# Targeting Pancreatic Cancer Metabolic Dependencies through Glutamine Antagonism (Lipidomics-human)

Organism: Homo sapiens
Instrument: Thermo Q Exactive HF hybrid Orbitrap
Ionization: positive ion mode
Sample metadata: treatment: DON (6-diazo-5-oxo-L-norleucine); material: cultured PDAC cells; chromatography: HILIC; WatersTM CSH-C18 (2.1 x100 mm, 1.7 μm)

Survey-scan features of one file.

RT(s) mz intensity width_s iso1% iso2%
1492 206.9145 2.4e4 32 - -
1493 676.8098 2.0e5 16 - -
1493 121.5038 1.8e5 19 - -
1493 242.9140 1.7e5 28 - -
1493 77.7592 1.5e5 22 - -
1493 77.7366 1.4e5 8 - -
1493 698.7661 1.4e5 15 - -
1493 413.8725 8.1e4 16 - -
1493 77.7699 7.3e4 14 - -
1493 822.7926 7.3e4 13 - -
1493 497.8546 7.1e4 14 - -
1493 678.7692 6.9e4 27 - -
1493 77.7246 6.3e4 15 - -
1493 77.7650 6.0e4 11 - -
1493 77.7483 5.5e4 16 - -
1493 477.8457 5.0e4 15 - -
1493 583.8106 5.0e4 18 - -
1493 656.8012 5.0e4 6 - -
1493 184.9201 4.7e4 12 - -
1493 742.7554 4.7e4 19 - -
1493 186.9119 4.6e4 19 - -
1493 749.8016 4.4e4 14 - -
1493 121.5146 4.4e4 12 - -
1493 485.7572 4.0e4 21 - -
1493 203.2760 4.0e4 80 - -
1493 186.9440 3.7e4 23 - -
1493 707.8108 3.4e4 31 - -
1493 77.7530 3.2e4 11 - -
1493 418.8714 2.6e4 10 - -
1493 444.8728 2.5e4 21 - -
1493 93.4647 2.5e4 20 - -
1493 77.7756 2.5e4 18 - -
1493 500.3282 2.5e4 10 - -
1493 302.9050 2.2e4 19 - -
1494 121.4818 1.2e5 22 - -
1494 800.8109 1.1e5 16 - -
1494 546.7925 1.1e5 23 - -
1494 248.9308 1.0e5 19 - -
1494 698.7913 9.1e4 17 - -
1494 121.5258 9.1e4 17 - -
1494 685.8281 9.0e4 8 - -
1494 169.9801 8.4e4 18 - -
1494 694.8463 8.2e4 14 - -
1494 720.7741 7.7e4 16 - -
1494 623.8280 7.6e4 13 - -
1494 256.0587 7.2e4 39 - -
1494 643.8376 7.2e4 19 - -
1494 358.9180 7.0e4 17 - -
1494 711.7560 6.9e4 19 - -
1494 610.8646 6.8e4 18 - -
1494 526.8305 6.7e4 16 - -
1494 519.8244 5.7e4 17 - -
1494 731.7508 5.6e4 6 - -
1494 727.8203 5.6e4 10 - -
1494 320.9041 5.3e4 20 - -
1494 634.8191 5.2e4 18 - -
1494 102.9747 4.5e4 12 - -
1494 115.0950 4.3e4 30 - -
1494 463.8333 4.3e4 27 - -
1494 837.7177 4.2e4 13 - -
1494 674.8378 4.2e4 15 - -
1494 371.8819 3.9e4 23 - -
1494 204.9130 3.5e4 21 - -
1494 77.7621 3.2e4 24 - -
1494 758.8204 3.0e4 31 - -
1494 77.7034 2.7e4 11 - -
1494 655.8316 2.6e4 10 - -
1494 442.9003 2.6e4 14 - -
1494 77.7933 2.5e4 13 - -
1494 135.1016 2.4e4 24 - -
1496 121.5046 1.5e5 12 - -
1496 440.8287 1.3e5 19 - -
1496 605.7911 1.1e5 8 - -
1496 77.7603 9.5e4 14 - -
1496 77.7377 9.3e4 14 - -
1496 485.9344 9.3e4 21 - -
1496 121.5056 9.1e4 6 - -
1496 129.3023 9.1e4 17 - -
1496 121.4604 8.6e4 10 - -
1496 612.8375 8.4e4 16 - -
1496 121.4830 7.2e4 13 - -
1496 528.8544 6.5e4 22 - -
1496 870.7027 6.5e4 12 - -
1496 487.8672 5.9e4 17 - -
1496 804.7564 5.6e4 21 - -
1496 517.8633 5.0e4 9 - -
1496 77.7268 4.7e4 14 - -
1496 77.7715 4.7e4 21 - -
1496 696.8195 4.5e4 21 - -
1496 954.6838 3.7e4 18 - -
1496 826.7384 3.3e4 22 - -
1496 484.8947 3.3e4 31 - -
1496 77.7148 3.1e4 13 - -
1496 121.4938 3.0e4 23 - -
1496 121.5109 3.0e4 29 - -
1496 410.8510 2.8e4 29 - -
1496 228.2321 2.6e4 13 - -
1496 317.9965 2.5e4 14 - -
1496 121.5696 2.5e4 12 - -
1496 609.0589 2.5e4 8 - -
1496 93.4665 2.3e4 27 - -
1497 77.7707 9.3e4 10 - -
1497 340.7709 5.9e4 14 - -
1497 782.7745 5.5e4 17 - -
1497 769.8110 4.9e4 17 - -
1497 817.7194 4.4e4 24 - -
1497 77.7139 4.1e4 23 - -
1497 210.9427 3.5e4 18 - -
1497 193.0948 3.1e4 30 - -
1497 382.8716 3.0e4 17 - -
1497 362.0232 2.4e4 17 - -
1498 234.8539 2.0e5 6 - -
1498 121.5025 1.7e5 9 - -
1498 274.8294 1.5e5 11 - -
1498 77.7585 1.1e5 8 - -
1498 168.9071 1.1e5 12 - -
1498 103.9559 6.2e4 312 - -
1498 130.1420 4.4e4 50 - -
1498 687.7995 3.3e4 11 - -
1498 833.7838 2.8e4 26 - -
1498 173.0786 2.8e4 30 - -
1498 524.8119 2.6e4 10 - -
1498 120.9726 2.2e4 18 - -
1499 77.7258 8.4e4 21 - -
1499 811.8021 4.4e4 19 - -
1499 121.4793 4.1e4 27 - -
1499 864.7833 4.0e4 15 - -
1499 121.4147 3.6e4 23 - -
1499 77.7261 3.0e4 15 - -
1499 485.8280 2.8e4 34 - -
1499 121.4524 2.5e4 26 - -
1501 486.1029 3.0e4 23 - -
1501 226.8880 2.9e4 20 - -
1501 160.9164 2.6e4 43 - -
1501 485.7498 2.5e4 19 - -
1502 180.9641 1.3e5 38 - -
1502 121.4595 1.1e5 11 - -
1502 274.9943 7.2e4 13 - -
1502 130.9665 4.4e4 21 - -
1503 77.7254 5.8e4 10 - -
1503 485.9215 2.9e4 12 - -
1503 602.7832 2.2e4 17 - -
1505 140.9716 1.5e5 47 - -
1506 168.9865 3.7e4 4 - -
1506 203.1718 3.5e4 19 - -
1506 132.9649 2.4e4 9 - -
1507 203.1705 3.8e4 51 - -
1507 130.9667 3.8e4 94 - -
1507 132.1020 3.7e4 18 - -
1508 121.4378 2.4e4 10 - -
1509 121.5039 5.3e4 5 - -
1516 128.9281 9.6e4 8 - -
1516 228.0066 3.0e4 23 - -
1523 162.0089 2.2e4 36 - -
1524 121.5023 2.6e4 10 - -
1526 121.4593 2.6e4 22 - -
1527 356.8557 3.1e4 15 - -
1527 302.8688 3.0e4 17 - -
1528 290.8841 7.3e4 14 - -
1528 236.8972 4.3e4 17 - -
1528 396.8479 2.2e4 17 - -
1530 250.8917 1.1e5 14 - -
1530 324.8596 5.6e4 12 - -
1530 390.8314 3.9e4 11 - -
1531 184.9203 5.5e4 14 - -
1531 212.1506 2.6e4 46 - -
1533 284.8673 8.6e4 13 - -
1534 406.8052 2.7e4 11 - -
1534 252.8710 2.4e4 17 - -
1535 266.8656 9.3e4 13 - -
1535 306.8579 4.6e4 13 - -
1535 340.8336 3.2e4 13 - -
1537 300.8411 7.1e4 14 - -
1537 200.8942 5.5e4 23 - -
1538 322.8319 4.3e4 14 - -
1538 121.4999 2.4e4 9 - -
1538 382.7865 2.2e4 12 - -
1540 356.8072 2.5e4 12 - -
1540 77.7345 2.2e4 10 - -
1541 282.8394 1.1e5 35 - -
1541 252.0488 3.0e4 14 - -
1541 438.7527 2.6e4 16 - -
1541 121.4560 2.6e4 14 - -
1542 338.8057 5.0e4 34 - -
1542 284.8375 2.2e4 35 - -
1546 203.1702 3.5e4 39 - -
1548 153.9580 6.3e4 35 - -
1548 420.7510 2.6e4 31 - -
1550 138.9196 7.0e4 25 - -
1550 176.8325 4.0e4 12 - -
1550 94.9134 3.7e4 14 - -
1551 112.9317 1.8e5 32 - -
1551 300.8115 4.7e4 27 - -
1551 196.8753 2.9e4 31 - -
1551 356.7776 2.5e4 23 - -
1551 160.9381 2.3e4 23 - -
1551 77.7349 2.2e4 18 - -
1553 198.9230 1.4e5 30 - -
1553 216.8680 9.1e4 28 - -
1553 370.7534 4.2e4 17 - -
1553 180.8717 4.1e4 19 - -
1553 375.2139 3.9e4 38 - -
1553 232.0405 3.0e4 34 - -
1553 436.7250 3.0e4 21 - -
1553 172.9196 2.4e4 24 - -
1553 77.7569 2.3e4 7 - -
1554 168.8979 2.7e4 31 - -
1554 121.4551 2.6e4 7 - -
1555 316.7853 4.6e4 19 - -
1555 398.7696 2.2e4 24 - -
1557 298.8134 1.9e5 27 - -
1557 314.7872 1.5e5 18 - -
1557 332.7887 7.8e4 25 - -
1557 232.8419 6.3e4 19 - -
1557 354.7795 6.3e4 24 - -
1557 94.9138 3.3e4 14 - -
1557 276.8314 2.8e4 21 - -
1557 245.9788 2.6e4 31 - -
1558 250.8434 1.6e5 30 - -
1558 176.8336 3.6e4 14 - -
1558 176.9187 3.4e4 25 - -
1558 94.9472 3.0e4 25 - -
1558 454.7266 2.9e4 30 - -
1558 121.4553 2.7e4 17 - -
1558 414.7342 2.5e4 23 - -
1558 376.7873 2.3e4 18 - -
1558 160.8644 2.2e4 38 - -
1559 203.1718 3.1e4 10 - -
1559 252.8413 2.7e4 30 - -
1559 121.4997 2.6e4 28 - -
1562 203.2744 3.0e4 15 - -
1562 398.7605 2.8e4 35 - -
1566 316.8149 8.2e4 38 - -
1568 234.8696 1.8e5 46 - -
1569 266.8655 2.9e4 21 - -
1571 252.0494 2.6e4 17 - -
1571 77.7566 2.3e4 28 - -
1572 268.8449 3.0e4 24 - -
1572 121.4558 2.3e4 14 - -
1575 300.8411 7.0e4 15 - -
1575 212.0403 2.7e4 33 - -
1576 178.9032 1.5e5 22 - -
1576 334.8164 2.8e4 18 - -
1578 218.8957 2.0e5 22 - -
1578 318.8425 3.7e4 28 - -
1578 146.9258 2.6e4 21 - -
1579 252.8710 6.6e4 22 - -
1579 203.2761 3.1e4 55 - -
1580 284.8672 5.5e4 26 - -
1583 121.5002 2.3e4 11 - -
1585 121.4536 2.5e4 11 - -
1585 121.4991 2.5e4 19 - -
1586 212.0388 3.1e4 40 - -
1587 77.7566 2.2e4 6 - -
1593 121.4549 2.2e4 10 - -
1594 143.0111 2.4e4 42 - -
1596 121.4986 2.4e4 11 - -
1598 212.1498 2.9e4 35 - -
1600 121.4543 2.4e4 15 - -
1602 97.9741 2.2e4 40 - -
1607 121.4963 2.6e4 14 - -
1609 121.4525 2.5e4 12 - -
1612 121.4980 2.5e4 7 - -
1614 121.4540 2.5e4 8 - -
1615 212.0404 3.2e4 15 - -
1619 268.8932 5.7e4 129 - -
1621 121.5000 2.4e4 11 - -
1622 97.9741 2.4e4 40 - -
1623 121.4984 2.5e4 8 - -
1629 121.4961 2.2e4 10 - -
1634 121.4954 2.6e4 42 - -
1639 103.9559 5.0e4 90 - -
1639 121.4537 2.5e4 20 - -
1640 212.1515 3.3e4 36 - -
1647 212.0409 3.0e4 31 - -
1655 77.7546 2.2e4 11 - -
1661 121.4509 2.6e4 13 - -
1664 121.4491 2.5e4 10 - -
1672 212.0392 3.5e4 19 - -
1679 121.4502 2.5e4 10 - -
1682 121.4942 2.6e4 14 - -
1684 212.0408 3.0e4 50 - -
1690 143.0110 3.1e4 128 - -
1691 121.4952 2.5e4 12 - -
1691 121.4509 2.3e4 21 - -
1693 212.1502 3.2e4 14 - -
1694 74.1089 2.4e4 71 - -
1696 121.4951 2.5e4 18 - -
1704 121.4508 2.4e4 15 - -
1705 121.4957 2.5e4 7 - -
1709 121.4530 2.3e4 10 - -
1711 145.0141 2.4e4 71 - -
1715 121.4510 2.4e4 28 - -
1716 203.1717 2.5e4 51 - -
1719 121.4946 2.6e4 11 - -
1719 121.4503 2.5e4 10 - -
1719 77.7310 2.2e4 8 - -
1730 98.0091 2.2e4 22 - -
1737 77.7537 2.2e4 17 - -
1739 121.4943 2.3e4 17 - -
1741 121.4958 2.4e4 24 - -
1741 121.4510 2.4e4 22 - -
1751 212.1506 3.6e4 26 - -
1751 98.0093 2.6e4 26 - -
1751 203.2751 2.5e4 47 - -
1751 121.4940 2.5e4 12 - -
1761 121.4529 2.5e4 28 - -
1766 121.4963 2.7e4 30 - -
1776 121.4520 2.5e4 24 - -
1791 77.7548 2.2e4 18 - -
1796 121.4944 2.4e4 6 - -
